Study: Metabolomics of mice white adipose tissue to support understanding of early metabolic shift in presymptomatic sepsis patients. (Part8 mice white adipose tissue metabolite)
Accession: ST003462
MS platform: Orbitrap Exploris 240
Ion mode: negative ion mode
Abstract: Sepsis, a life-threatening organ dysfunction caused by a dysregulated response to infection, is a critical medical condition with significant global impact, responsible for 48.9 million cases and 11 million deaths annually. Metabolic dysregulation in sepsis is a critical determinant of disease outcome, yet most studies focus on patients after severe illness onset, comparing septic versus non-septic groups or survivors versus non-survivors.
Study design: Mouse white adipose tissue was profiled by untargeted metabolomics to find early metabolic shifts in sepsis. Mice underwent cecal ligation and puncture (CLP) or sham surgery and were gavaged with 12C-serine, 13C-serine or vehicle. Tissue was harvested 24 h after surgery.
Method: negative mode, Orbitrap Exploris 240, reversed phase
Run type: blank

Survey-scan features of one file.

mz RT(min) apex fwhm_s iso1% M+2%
91.912 0.07 8.3e4 66 - -
222.950 0.08 5.1e4 10 - -
157.863 0.08 2.6e4 7 - -
786.673 0.10 2.4e4 8 - -
274.859 0.11 8.3e4 59 - -
654.720 0.12 6.4e4 9 - -
142.946 0.12 3.6e4 6 - -
123.911 0.12 3.0e4 3 - -
188.942 0.14 6.5e4 25 - -
408.789 0.14 5.7e4 12 - -
229.937 0.14 4.2e4 18 - -
525.808 0.14 4.1e4 13 - -
486.787 0.14 3.1e4 21 - -
119.932 0.14 3.0e4 10 - -
557.870 0.14 2.9e4 5 - -
232.931 0.15 7.6e4 13 - -
611.718 0.15 7.3e4 10 41 36
321.872 0.15 5.3e4 8 - -
509.798 0.15 4.3e4 10 - -
209.927 0.15 3.6e4 41 - -
141.936 0.15 2.7e4 13 - -
601.689 0.15 2.3e4 23 - -
609.723 0.15 2.3e4 51 - -
349.868 0.16 9.6e4 13 - -
498.785 0.16 9.3e4 9 - -
346.865 0.16 6.7e4 54 - -
104.929 0.16 4.4e4 121 - -
87.925 0.16 3.8e4 60 - -
492.795 0.16 3.4e4 32 - -
451.808 0.16 3.0e4 12 - -
497.814 0.16 2.8e4 10 - -
320.865 0.16 2.8e4 7 - -
673.705 0.16 2.7e4 12 - -
186.934 0.16 2.6e4 7 - -
539.788 0.16 2.3e4 7 - -
148.919 0.17 7.2e4 298 - -
184.957 0.17 7.0e4 18 - -
316.870 0.17 4.8e4 11 - -
175.961 0.17 2.7e4 5 - -
599.718 0.17 2.7e4 21 - -
